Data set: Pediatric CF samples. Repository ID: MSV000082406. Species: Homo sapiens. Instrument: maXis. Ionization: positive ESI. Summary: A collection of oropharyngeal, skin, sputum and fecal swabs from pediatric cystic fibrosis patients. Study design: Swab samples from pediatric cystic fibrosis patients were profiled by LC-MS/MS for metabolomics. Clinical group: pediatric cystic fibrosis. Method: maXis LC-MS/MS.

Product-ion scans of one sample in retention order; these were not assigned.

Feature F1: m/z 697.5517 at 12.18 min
Strong (over 30%)	697.5562
Medium (10 to 30%)	124.0858 / 695.5203 / 226.9433 / 673.1261 / 114.0547 / 190.1425 / 283.2585 / 503.3159 / 694.5760
Weak (up to 10%)	695.4576 / 695.5685 / 133.0799 / 441.3397 / 489.4138 / 440.2852 / 200.9534 / 387.2489

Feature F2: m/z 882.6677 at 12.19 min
Strong (over 30%)	882.6680
Medium (10 to 30%)	880.6369 / 374.1489 / 880.7307 / 879.6002 / 879.6733
Weak (up to 10%)	203.1390 / 242.1665 / 137.0969 / 189.1237 / 223.1699 / 878.7108 / 471.3788 / 320.1646 / 113.1299 / 801.0049 / 599.4838 / 748.6930

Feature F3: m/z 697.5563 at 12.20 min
Strong (over 30%)	697.5555
Medium (10 to 30%)	383.2167 / 695.5045
Weak (up to 10%)	695.5666 / 256.2402 / 151.1093 / 281.1849 / 117.0879 / 161.1314 / 241.1542 / 679.5614 / 411.3145 / 312.2872 / 387.2059 / 637.4045 / 365.1463 / 155.0665 / 415.9349

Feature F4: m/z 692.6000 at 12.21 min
Strong (over 30%)	255.2310 / 667.4483 / 667.7757
Medium (10 to 30%)	689.4878 / 256.2285 / 668.1190 / 692.6048 / 111.1178
Weak (up to 10%)	473.9757 / 690.5424 / 151.0746 / 131.0880 / 153.0675 / 689.5413 / 351.2207 / 127.1469 / 668.4317 / 621.3524

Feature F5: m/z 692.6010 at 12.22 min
Strong (over 30%)	255.2313 / 667.7833
Medium (10 to 30%)	256.2339 / 667.4515 / 337.0999 / 692.5990 / 690.4944
Weak (up to 10%)	467.2992 / 117.0888 / 379.2477 / 447.2937 / 149.0885 / 199.1545 / 105.0730 / 166.0949 / 668.1066 / 257.2419 / 157.1235

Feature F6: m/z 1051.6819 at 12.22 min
Strong (over 30%)	1048.7040 / 1049.2128 / 1048.2070 / 1049.7095 / 1051.6868
Medium (10 to 30%)	1049.7874 / 1047.2609 / 557.4116
Weak (up to 10%)	1048.6036 / 1047.7065 / 175.1278 / 749.6159 / 466.3094 / 511.3545 / 327.8742 / 1047.4379 / 1039.7346 / 574.9250

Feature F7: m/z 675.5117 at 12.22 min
Strong (over 30%)	365.1345 / 337.1035
Medium (10 to 30%)	675.5119
Weak (up to 10%)	672.5269 / 673.5233 / 366.1419 / 387.2487

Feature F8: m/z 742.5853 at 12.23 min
Strong (over 30%)	742.5859
Medium (10 to 30%)	226.9545 / 739.5524 / 121.0603 / 283.2658 / 161.1325 / 133.0880 / 150.0960
Weak (up to 10%)	740.5671 / 216.9230 / 309.2716 / 295.2220 / 387.2587 / 107.0876 / 155.1072 / 175.1328 / 423.3837 / 149.1345

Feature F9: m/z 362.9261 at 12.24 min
Strong (over 30%)	105.0344
Medium (10 to 30%)	106.0366 / 163.0735 / 164.0836 / 106.0562
Weak (up to 10%)	105.1060 / 90.9754 / 105.0566 / 307.1350 / 251.0474 / 123.0761 / 125.0941

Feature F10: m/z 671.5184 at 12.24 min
Strong (over 30%)	667.7853 / 668.1196 / 668.4539 / 387.2489 / 671.5233
Medium (10 to 30%)	668.7878 / 281.1376 / 365.1340 / 602.5073 / 669.1224 / 669.4730 / 388.2540
Weak (up to 10%)	667.4478 / 329.2427 / 621.4239 / 263.1280 / 235.1424 / 327.2203

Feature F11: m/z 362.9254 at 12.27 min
Strong (over 30%)	105.0328 / 163.0742
Weak (up to 10%)	91.0590 / 183.1139 / 106.0360 / 226.9573 / 324.3682 / 158.9664 / 105.0585 / 193.1562 / 134.0781 / 160.0359 / 171.1158

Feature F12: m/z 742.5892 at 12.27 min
Strong (over 30%)	742.5891
Medium (10 to 30%)	256.2342 / 739.5817 / 429.3738 / 335.1915 / 200.9558 / 734.8093 / 740.5812 / 124.0851 / 335.2195 / 739.4849 / 255.2306
Weak (up to 10%)	199.1470 / 243.1749 / 226.9407 / 336.2251 / 527.3561 / 311.2943

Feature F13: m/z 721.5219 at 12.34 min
Strong (over 30%)	721.5268
Medium (10 to 30%)	609.3946 / 668.1172 / 479.2586 / 149.1359 / 337.1068 / 226.9521 / 281.2459 / 497.2735 / 151.1076 / 551.7442 / 141.0742 / 719.5490 / 667.4350
Weak (up to 10%)	139.0799 / 411.3607 / 188.1059 / 181.1213

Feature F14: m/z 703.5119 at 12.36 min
Strong (over 30%)	365.1372 / 703.5087
Weak (up to 10%)	366.1524 / 309.2773 / 701.5186 / 173.1329 / 283.2535 / 392.2394 / 227.1622 / 591.3840 / 403.2498 / 554.8708 / 699.4993 / 311.3019 / 226.9538 / 123.0819 / 290.9625 / 479.2545

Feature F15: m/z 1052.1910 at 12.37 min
Strong (over 30%)	1050.6718 / 1049.2069 / 1048.7002 / 1049.7120 / 1048.2035
Medium (10 to 30%)	514.4051 / 513.3843 / 1050.2068 / 557.4194 / 1047.7344 / 444.3002 / 360.2462
Weak (up to 10%)	883.6580 / 353.2103 / 233.1783 / 559.4172 / 334.2600 / 329.1997

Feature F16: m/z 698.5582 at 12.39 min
Strong (over 30%)	698.5588
Medium (10 to 30%)	253.0706 / 309.1259
Weak (up to 10%)	680.6524 / 209.0753 / 226.9559 / 158.9645 / 362.9283 / 696.5162 / 388.2406 / 254.0661 / 311.2936 / 209.1104 / 327.2224 / 696.5585 / 208.0678 / 417.2567 / 695.5506

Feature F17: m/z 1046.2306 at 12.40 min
Strong (over 30%)	1046.2328
Medium (10 to 30%)	513.3809 / 514.4013
Weak (up to 10%)	703.5280 / 362.9276 / 512.7995 / 293.1415 / 374.2146 / 557.4276 / 277.1281 / 714.5721 / 418.7687 / 176.8477 / 389.2787 / 511.3504 / 309.3223 / 620.4929 / 501.3216

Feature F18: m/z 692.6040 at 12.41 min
Strong (over 30%)	255.2305
Medium (10 to 30%)	256.2352 / 283.2602
Weak (up to 10%)	667.4484 / 255.2661 / 667.7805 / 365.1365 / 689.5228

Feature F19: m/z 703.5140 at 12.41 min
Strong (over 30%)	365.1336 / 703.5118
Medium (10 to 30%)	226.9507 / 591.3835 / 701.5300
Weak (up to 10%)	699.5618 / 366.1416 / 181.0478 / 311.2939 / 403.2422 / 338.1067 / 687.1848 / 307.2602 / 243.0894 / 299.2332 / 563.3837 / 592.4004 / 251.1259

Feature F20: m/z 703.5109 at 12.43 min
Strong (over 30%)	365.1375 / 703.5101
Medium (10 to 30%)	226.9517 / 591.3882 / 592.3941
Weak (up to 10%)	701.5199 / 267.1585 / 700.5566 / 119.0896 / 122.1056 / 366.1482 / 133.0864 / 312.2970 / 403.2428 / 111.1161 / 311.2951 / 350.2123 / 195.1303

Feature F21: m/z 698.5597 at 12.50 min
Strong (over 30%)	698.5601 / 253.0716
Medium (10 to 30%)	181.0491 / 283.2630 / 307.2592 / 226.9578 / 696.5726 / 191.0658 / 327.1385 / 696.5291 / 311.2883 / 383.1978 / 282.2742 / 345.2525 / 694.9734 / 355.2314 / 337.0985 / 228.1304

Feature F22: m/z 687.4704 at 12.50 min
Strong (over 30%)	685.4442 / 687.4719 / 389.2493 / 175.1319 / 447.2962 / 438.2884 / 679.4543 / 186.1237 / 563.3790 / 117.0902 / 621.4165 / 685.6625 / 684.6462 / 685.5585 / 157.1242 / 680.4634 / 409.2707 / 505.3242

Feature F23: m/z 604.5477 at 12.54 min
Strong (over 30%)	255.2303 / 365.1335
Medium (10 to 30%)	256.2397 / 601.4807 / 337.1075 / 366.1412 / 289.1783
Weak (up to 10%)	189.1109 / 283.2928 / 176.1558 / 226.9569 / 354.0941 / 218.9237 / 289.1406 / 407.3140 / 283.2601 / 161.1326 / 133.0888

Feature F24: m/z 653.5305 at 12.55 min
Strong (over 30%)	337.1039
Medium (10 to 30%)	653.5317 / 338.1081

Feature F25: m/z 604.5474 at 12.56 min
Strong (over 30%)	255.2300
Medium (10 to 30%)	256.2298 / 365.1350 / 366.1424
Weak (up to 10%)	262.1220 / 602.5179 / 89.0492 / 175.1130 / 200.9578 / 135.1068 / 205.0440 / 378.3317 / 541.6289 / 133.0996 / 252.8748 / 334.2190 / 337.1026 / 158.9647

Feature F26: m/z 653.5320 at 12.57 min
Strong (over 30%)	337.1046
Medium (10 to 30%)	653.5328 / 338.1063

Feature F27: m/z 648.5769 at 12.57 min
Strong (over 30%)	337.1032 / 255.2301
Medium (10 to 30%)	338.1051
Weak (up to 10%)	256.2329

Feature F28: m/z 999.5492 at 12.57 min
Strong (over 30%)	337.1040
Medium (10 to 30%)	338.1046 / 685.4379
Weak (up to 10%)	686.4377

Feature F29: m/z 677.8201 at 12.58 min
Strong (over 30%)	365.1344 / 663.4503 / 337.1041
Medium (10 to 30%)	607.3923 / 366.1397 / 664.4558
Weak (up to 10%)	338.1071 / 551.3254 / 608.3937

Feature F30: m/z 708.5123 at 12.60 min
Strong (over 30%)	365.1356 / 495.2648
Medium (10 to 30%)	607.3904 / 608.3953 / 551.3272 / 663.4534 / 366.1386 / 664.4523 / 496.2658
Weak (up to 10%)	552.3258 / 705.5798 / 337.1021 / 706.5729

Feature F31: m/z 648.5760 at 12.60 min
Strong (over 30%)	337.1042 / 255.2307
Medium (10 to 30%)	338.1050
Weak (up to 10%)	256.2365

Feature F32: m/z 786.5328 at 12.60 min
Strong (over 30%)	124.0862
Medium (10 to 30%)	307.2644 / 262.2531
Weak (up to 10%)	109.0997 / 784.6143 / 783.5882 / 783.6371 / 125.0897 / 625.4607 / 263.2500 / 471.2926 / 720.6522 / 361.2393 / 105.0735 / 415.3408 / 721.6162

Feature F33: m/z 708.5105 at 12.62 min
Strong (over 30%)	365.1361 / 607.3885 / 551.3266 / 663.4507 / 608.3954 / 552.3347
Medium (10 to 30%)	495.2639 / 664.4561 / 496.2663 / 686.8024
Weak (up to 10%)	705.5582 / 609.3913 / 366.1419 / 665.4627 / 439.2011 / 337.1070 / 687.1542

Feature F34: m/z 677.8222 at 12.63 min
Strong (over 30%)	663.4529 / 607.3892 / 365.1354 / 664.4543
Medium (10 to 30%)	337.1040 / 551.3281 / 608.3932 / 366.1364

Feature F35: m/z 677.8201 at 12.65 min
Strong (over 30%)	663.4529 / 607.3884 / 365.1350
Medium (10 to 30%)	664.4553 / 337.1030 / 608.3892 / 551.3270
Weak (up to 10%)	366.1381 / 338.1047

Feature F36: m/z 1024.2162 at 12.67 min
Strong (over 30%)	365.1344
Medium (10 to 30%)	366.1368 / 1024.2117
Weak (up to 10%)	1019.2117 / 685.4393 / 1020.7126 / 1019.6954 / 1020.2028 / 663.4763

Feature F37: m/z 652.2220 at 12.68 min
Strong (over 30%)	337.1032
Medium (10 to 30%)	338.1046
Weak (up to 10%)	339.1056

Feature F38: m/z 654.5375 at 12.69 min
Strong (over 30%)	337.1026 / 338.1076
Medium (10 to 30%)	654.5402
Weak (up to 10%)	339.1085

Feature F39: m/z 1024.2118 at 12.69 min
Strong (over 30%)	365.1335
Medium (10 to 30%)	1020.2056 / 366.1370
Weak (up to 10%)	1024.2179 / 1019.7217 / 664.4583 / 663.4714 / 513.3939

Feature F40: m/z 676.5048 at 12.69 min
Strong (over 30%)	365.1347 / 337.1052 / 663.4565
Medium (10 to 30%)	607.3922 / 366.1391
Weak (up to 10%)	551.3279 / 338.1106 / 175.1311

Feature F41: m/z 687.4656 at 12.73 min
Strong (over 30%)	685.4335 / 687.4661
Medium (10 to 30%)	447.2927 / 389.2486 / 679.4612 / 438.2856 / 505.3358 / 186.1239 / 233.1729 / 621.4155 / 117.0913 / 563.3752 / 467.3059 / 215.1459 / 175.1363
Weak (up to 10%)	244.1656 / 438.7858 / 409.7685

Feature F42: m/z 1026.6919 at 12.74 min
Strong (over 30%)	365.1339 / 1026.6929 / 366.1416
Medium (10 to 30%)	1024.2148 / 1024.7115
Weak (up to 10%)	1023.7220 / 673.4579 / 558.4198 / 689.4923

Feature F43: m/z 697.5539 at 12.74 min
Strong (over 30%)	697.5591
Medium (10 to 30%)	307.2639 / 387.2538 / 385.2305 / 308.2652 / 695.5222 / 226.9483 / 680.6085 / 311.2918 / 135.1193 / 337.1091 / 695.5661 / 356.2357 / 158.9645 / 133.0842 / 173.1147
Weak (up to 10%)	201.1319 / 250.1598

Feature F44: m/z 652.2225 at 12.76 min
Strong (over 30%)	337.1037
Medium (10 to 30%)	338.1082
Weak (up to 10%)	255.2291

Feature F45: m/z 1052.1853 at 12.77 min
Strong (over 30%)	1048.7152 / 1050.6838 / 1049.2058 / 1048.2052 / 1049.7106 / 1052.1937
Medium (10 to 30%)	1050.2207 / 513.3869 / 557.4185 / 514.3975 / 1018.7059 / 1019.2234 / 1019.7076 / 121.1089 / 1049.4121 / 339.1186 / 619.4500 / 1007.5103

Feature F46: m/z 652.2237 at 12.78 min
Strong (over 30%)	337.1039
Medium (10 to 30%)	338.1083

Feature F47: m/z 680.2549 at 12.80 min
Strong (over 30%)	365.1359 / 337.1035
Medium (10 to 30%)	366.1389 / 551.3259 / 495.2661 / 175.1342 / 338.1085 / 447.2929 / 117.0904 / 621.4212
Weak (up to 10%)	505.3311 / 233.1741 / 607.3962 / 389.2514 / 663.4542 / 563.3796 / 157.1217 / 496.2652

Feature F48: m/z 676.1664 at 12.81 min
Strong (over 30%)	365.1344 / 337.1041
Medium (10 to 30%)	366.1378
Weak (up to 10%)	663.4442 / 233.1756 / 226.9492

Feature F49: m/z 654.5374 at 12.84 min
Strong (over 30%)	337.1038 / 338.1084
Medium (10 to 30%)	317.1712 / 654.5381
Weak (up to 10%)	339.1080

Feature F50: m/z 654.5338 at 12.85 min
Strong (over 30%)	337.1047 / 338.1089
Weak (up to 10%)	654.5365 / 317.1733

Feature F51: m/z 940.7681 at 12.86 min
Strong (over 30%)	283.2614
Medium (10 to 30%)	940.7579 / 284.2655 / 938.7070
Weak (up to 10%)	226.9570 / 937.7343 / 408.2628 / 938.3187 / 279.2277 / 371.3196 / 554.3868 / 231.1745 / 937.6696 / 239.1788 / 792.7161 / 938.6545 / 529.3642 / 244.1914

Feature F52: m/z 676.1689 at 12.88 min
Strong (over 30%)	365.1343 / 337.1046
Medium (10 to 30%)	366.1389
Weak (up to 10%)	338.1053 / 233.1725 / 226.9532

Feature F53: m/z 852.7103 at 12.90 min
Strong (over 30%)	283.2620 / 337.1007 / 849.6923 / 852.7108 / 539.4417
Medium (10 to 30%)	850.6843 / 413.3712 / 309.2732 / 107.0861 / 283.1792 / 567.4352 / 362.8622
Weak (up to 10%)	367.8954 / 849.6269 / 338.1032 / 540.4623 / 565.4169 / 597.4730

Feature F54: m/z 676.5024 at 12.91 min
Strong (over 30%)	365.1338 / 337.1023
Medium (10 to 30%)	366.1382
Weak (up to 10%)	338.1063

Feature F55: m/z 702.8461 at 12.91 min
Strong (over 30%)	365.1354 / 307.2620
Medium (10 to 30%)	157.1273 / 387.2362 / 226.9525 / 430.8951 / 115.0743 / 233.1754 / 283.2611 / 163.0746 / 215.1509 / 108.0858 / 214.1366 / 699.5402 / 272.1724
Weak (up to 10%)	308.2643 / 269.2439 / 445.2762

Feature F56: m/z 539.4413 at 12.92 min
Strong (over 30%)	227.1403 / 539.4484
Medium (10 to 30%)	283.2781 / 337.1031 / 228.1441
Weak (up to 10%)	199.1224 / 104.0057 / 241.2166 / 226.9582 / 336.8843 / 248.0676 / 282.2488 / 302.8408 / 228.9882 / 159.1336 / 105.0683

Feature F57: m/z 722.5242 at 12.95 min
Strong (over 30%)	722.5350 / 609.3926 / 720.6172 / 610.4006 / 157.0996 / 217.1168 / 719.5495
Medium (10 to 30%)	400.2701 / 223.1295 / 497.2665 / 139.0709 / 195.1353 / 385.1482 / 623.4166 / 273.0359 / 121.1044 / 338.1154 / 281.2496

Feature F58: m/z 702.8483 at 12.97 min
Strong (over 30%)	365.1346 / 307.2628
Medium (10 to 30%)	291.2121 / 175.1340 / 563.3779 / 389.2606 / 163.0756 / 215.1605 / 226.9484 / 233.1753 / 269.2477 / 447.3066 / 313.1971 / 699.4988 / 621.4109 / 700.5456 / 331.2429 / 272.1671

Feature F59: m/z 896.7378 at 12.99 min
Strong (over 30%)	283.2619
Medium (10 to 30%)	284.2677
Weak (up to 10%)	226.9531 / 839.6285 / 894.7103 / 191.1859 / 189.1622 / 158.9639 / 893.7198 / 327.2805 / 557.3634 / 564.3669 / 415.3304 / 613.4077 / 894.7762

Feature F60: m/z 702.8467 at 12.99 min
Strong (over 30%)	365.1379 / 307.2608
Medium (10 to 30%)	226.9472 / 291.2148 / 505.3256 / 679.4468 / 151.1156 / 438.2895 / 175.1310 / 366.1456 / 362.9261 / 233.1705 / 331.2050 / 621.4154 / 289.1977 / 217.1879 / 389.2434 / 700.6033

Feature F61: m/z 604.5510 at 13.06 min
Strong (over 30%)	255.2293
Medium (10 to 30%)	256.2366 / 365.1367 / 291.1906
Weak (up to 10%)	261.1105 / 601.4749 / 283.2593 / 95.0837 / 402.1949 / 133.0679 / 109.1073 / 164.9163 / 205.1944 / 196.1027 / 210.0896 / 298.2922 / 292.1968

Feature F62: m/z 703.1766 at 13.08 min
Strong (over 30%)	365.1351
Medium (10 to 30%)	175.1314 / 307.2620 / 233.1743 / 447.2975 / 389.2509 / 679.4540
Weak (up to 10%)	244.1658 / 115.0768 / 505.3356 / 701.5443 / 467.3118 / 407.3018 / 438.7932 / 234.1745 / 117.0896 / 445.2745 / 438.2859

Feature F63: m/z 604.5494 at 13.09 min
Strong (over 30%)	255.2307 / 365.1333
Medium (10 to 30%)	256.2328 / 366.1411 / 396.3720 / 291.1932 / 209.0750
Weak (up to 10%)	601.4825 / 283.2135 / 261.1087 / 195.0963 / 157.1047 / 404.3556 / 121.1271 / 210.0870 / 602.5538 / 93.0684 / 256.1990

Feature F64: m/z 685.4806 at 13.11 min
Strong (over 30%)	233.1725 / 447.2915 / 175.1322 / 505.3272 / 389.2530 / 273.1843 / 438.2870 / 621.4175 / 117.0902 / 679.4638 / 157.1210 / 563.3804 / 244.1642 / 366.1384 / 267.1720 / 215.1433 / 467.3004
Medium (10 to 30%)	448.2916

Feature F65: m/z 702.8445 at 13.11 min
Strong (over 30%)	365.1336 / 117.0922 / 226.9515
Medium (10 to 30%)	157.1221 / 233.1732 / 215.1455 / 447.2956 / 291.2220 / 175.1317 / 430.9092 / 563.3771 / 505.3361 / 679.4657 / 186.1209 / 699.5617 / 445.2716 / 564.3725 / 621.4158

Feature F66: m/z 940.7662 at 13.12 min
Strong (over 30%)	283.2609 / 940.7725
Medium (10 to 30%)	284.2646 / 362.9225
Weak (up to 10%)	133.0858 / 937.7159 / 938.7469 / 124.0854 / 183.2077 / 135.1192 / 277.2115 / 413.3781 / 198.1052 / 127.1124 / 226.9579 / 89.0618 / 226.9315 / 927.5157

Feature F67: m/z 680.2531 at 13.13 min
Strong (over 30%)	365.1346 / 337.1026
Medium (10 to 30%)	366.1384
Weak (up to 10%)	338.1069

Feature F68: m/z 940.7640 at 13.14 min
Strong (over 30%)	283.2634 / 940.7672
Medium (10 to 30%)	284.2671 / 226.9505
Weak (up to 10%)	117.0864 / 177.1079 / 430.9151 / 135.1179 / 133.0869 / 371.3157 / 127.1152 / 415.3307 / 498.8978 / 938.7502 / 183.1135 / 627.4424 / 705.5964 / 488.3185

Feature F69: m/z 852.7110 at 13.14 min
Strong (over 30%)	283.2614
Medium (10 to 30%)	852.7090 / 284.2649
Weak (up to 10%)	850.6802 / 849.6978 / 117.0900 / 226.9506 / 133.0863 / 337.1037 / 177.1505 / 327.1911 / 365.1416 / 563.4067 / 525.3348 / 105.0701

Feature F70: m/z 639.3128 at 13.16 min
Strong (over 30%)	337.1024 / 325.1971
Medium (10 to 30%)	338.1098 / 353.2460 / 365.1353 / 326.2031 / 226.9480
Weak (up to 10%)	637.5092 / 325.1533 / 133.0698 / 125.0950 / 90.9748 / 228.9577 / 162.9977 / 397.3763 / 95.0535 / 354.2486 / 369.9020

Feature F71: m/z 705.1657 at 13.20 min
Strong (over 30%)	365.1341
Medium (10 to 30%)	175.1333 / 226.9490 / 366.1417 / 409.2636
Weak (up to 10%)	233.1745 / 622.4274 / 389.2520 / 117.0893 / 447.2924 / 157.1185 / 135.1024 / 215.1423 / 380.2360 / 467.8096 / 505.3263 / 269.2457 / 186.1205

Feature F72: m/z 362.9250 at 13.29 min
Strong (over 30%)	105.0337 / 106.0375 / 163.0752
Medium (10 to 30%)	164.0776 / 90.9778 / 158.9629
Weak (up to 10%)	304.1698 / 319.1582 / 196.1108 / 306.2117 / 164.1042 / 226.9452 / 316.1146 / 288.1045 / 243.0965

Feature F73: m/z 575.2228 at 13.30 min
Strong (over 30%)	337.1031 / 365.1327 / 261.1093
Medium (10 to 30%)	338.1055 / 366.1424
Weak (up to 10%)	306.8874 / 263.1212 / 232.9024

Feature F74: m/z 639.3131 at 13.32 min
Strong (over 30%)	325.1977 / 337.1037
Medium (10 to 30%)	338.1060 / 326.1997
Weak (up to 10%)	327.0881 / 212.9297 / 567.7273 / 234.8939 / 362.9347 / 365.1433 / 567.1441 / 262.8785 / 271.9840 / 325.2719 / 358.9731
